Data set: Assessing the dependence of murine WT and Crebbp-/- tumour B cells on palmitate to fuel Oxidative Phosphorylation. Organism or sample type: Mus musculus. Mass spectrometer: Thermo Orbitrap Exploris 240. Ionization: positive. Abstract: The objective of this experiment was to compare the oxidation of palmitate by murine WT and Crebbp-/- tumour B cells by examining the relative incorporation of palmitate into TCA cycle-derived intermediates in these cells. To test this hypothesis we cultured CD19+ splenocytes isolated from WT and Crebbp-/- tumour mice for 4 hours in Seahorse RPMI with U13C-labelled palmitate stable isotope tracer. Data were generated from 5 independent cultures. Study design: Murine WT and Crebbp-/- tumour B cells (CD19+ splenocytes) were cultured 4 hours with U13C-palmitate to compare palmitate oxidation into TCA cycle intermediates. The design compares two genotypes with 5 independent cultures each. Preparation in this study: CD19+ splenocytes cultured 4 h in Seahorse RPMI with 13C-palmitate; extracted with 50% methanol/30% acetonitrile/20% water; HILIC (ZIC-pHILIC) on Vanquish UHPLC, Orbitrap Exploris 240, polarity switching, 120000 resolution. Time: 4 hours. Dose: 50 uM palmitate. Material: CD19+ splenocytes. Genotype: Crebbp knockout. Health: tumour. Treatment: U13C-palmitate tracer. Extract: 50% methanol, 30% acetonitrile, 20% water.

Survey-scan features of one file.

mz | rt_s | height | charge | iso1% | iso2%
730.049 | 545 | 1.4e5 | - | - | -
425.179 | 545 | 1.1e5 | - | - | -
212.137 | 545 | 9.1e4 | - | - | -
576.075 | 545 | 8.1e4 | - | - | -
717.095 | 545 | 7.4e4 | - | - | -
142.030 | 545 | 6.6e4 | - | - | -
439.211 | 545 | 5.9e4 | - | - | -
538.163 | 545 | 5.9e4 | - | - | -
207.107 | 545 | 5.1e4 | - | - | -
236.128 | 545 | 5.1e4 | - | - | -
220.004 | 546 | 3.7e5 | - | - | -
171.102 | 546 | 5.1e4 | - | - | -
269.248 | 546 | 5.1e4 | - | - | -
559.158 | 546 | 5.8e5 | 1 | 18 | -
164.143 | 546 | 3.3e5 | - | - | -
545.987 | 546 | 1.9e5 | - | - | -
313.108 | 546 | 5.5e4 | - | - | -
639.125 | 547 | 7.3e5 | 1 | 19 | -
422.979 | 547 | 2.7e5 | - | - | -
403.004 | 547 | 9.6e4 | - | - | -
643.964 | 547 | 9.5e4 | - | - | -
283.967 | 547 | 8.0e4 | - | - | -
212.053 | 547 | 7.3e4 | - | - | -
299.970 | 548 | 2.1e5 | - | - | -
401.918 | 548 | 1.2e5 | - | - | -
379.937 | 549 | 3.4e5 | - | - | -
502.945 | 549 | 3.3e5 | - | - | -
261.985 | 549 | 1.1e5 | - | - | -
600.922 | 549 | 1.1e5 | - | - | -
457.927 | 549 | 6.9e4 | - | - | -
457.939 | 549 | 6.4e4 | - | - | -
524.927 | 549 | 5.8e4 | - | - | -
359.962 | 549 | 5.7e4 | - | - | -
579.862 | 549 | 5.2e4 | - | - | -
335.074 | 549 | 5.1e4 | - | - | -
459.903 | 550 | 9.6e5 | 1 | 5 | 3
481.885 | 550 | 2.4e5 | - | - | -
599.836 | 550 | 1.1e5 | - | - | -
557.880 | 550 | 9.2e4 | - | - | -
120.966 | 550 | 6.5e4 | - | - | -
337.980 | 551 | 7.1e4 | - | - | -
490.892 | 551 | 6.6e4 | - | - | -
435.957 | 551 | 6.4e4 | - | - | -
240.003 | 551 | 6.2e4 | - | - | -
196.961 | 552 | 1.5e5 | - | - | -
314.075 | 552 | 1.2e5 | - | - | -
392.915 | 552 | 1.1e5 | - | - | -
116.011 | 552 | 1.1e5 | - | - | -
556.794 | 552 | 9.4e4 | - | - | -
294.938 | 552 | 7.4e4 | - | - | -
409.942 | 552 | 7.1e4 | - | - | -
338.342 | 552 | 6.4e4 | - | - | -
311.965 | 552 | 5.9e4 | - | - | -
605.896 | 552 | 5.5e4 | - | - | -
98.984 | 553 | 1.0e5 | - | - | -
507.919 | 553 | 8.5e4 | - | - | -
443.943 | 553 | 7.0e4 | - | - | -
514.838 | 554 | 2.1e5 | - | - | -
400.901 | 554 | 1.3e5 | - | - | -
658.742 | 554 | 5.7e4 | - | - | -
588.869 | 554 | 5.5e4 | - | - | -
336.894 | 555 | 5.9e5 | - | - | -
433.887 | 555 | 5.8e5 | - | - | -
612.814 | 555 | 7.0e4 | - | - | -
653.787 | 555 | 6.5e4 | - | - | -
531.864 | 556 | 1.7e5 | - | - | -
438.843 | 557 | 7.1e5 | 1 | 7 | 4
528.839 | 557 | 2.0e5 | - | - | -
573.820 | 557 | 1.2e5 | - | - | -
414.897 | 557 | 1.0e5 | - | - | -
540.834 | 557 | 8.9e4 | - | - | -
454.817 | 557 | 5.3e4 | - | - | -
430.862 | 558 | 3.2e5 | - | - | -
353.921 | 558 | 1.8e5 | - | - | -
654.771 | 558 | 1.7e5 | 1 | 14 | -
629.841 | 558 | 1.0e5 | - | - | -
279.686 | 558 | 9.1e4 | 2 | 35 | -
218.943 | 558 | 7.0e4 | - | - | -
476.827 | 559 | 5.6e4 | - | - | -
578.776 | 560 | 9.8e4 | - | - | -
460.825 | 561 | 1.3e5 | - | - | -
536.819 | 561 | 8.1e4 | - | - | -
634.797 | 561 | 5.7e4 | - | - | -
436.879 | 561 | 5.2e4 | - | - | -
447.068 | 562 | 8.0e5 | 1 | 21 | 7
469.050 | 562 | 6.1e4 | - | - | -
324.059 | 563 | 2.3e5 | 1 | 16 | -
391.284 | 563 | 9.0e4 | - | - | -
626.816 | 563 | 7.7e4 | - | - | -
631.150 | 564 | 2.0e5 | 1 | 27 | -
633.157 | 564 | 9.6e4 | 1 | 41 | -
416.873 | 564 | 5.1e4 | - | - | -
212.098 | 565 | 5.7e5 | - | - | -
676.753 | 565 | 8.5e4 | - | - | -
358.876 | 566 | 2.9e5 | - | - | -
414.884 | 566 | 2.4e5 | - | - | -
243.027 | 567 | 7.2e4 | - | - | -
74.096 | 568 | 3.8e5 | - | - | -
649.930 | 568 | 7.8e4 | - | - | -
570.795 | 568 | 7.8e4 | - | - | -
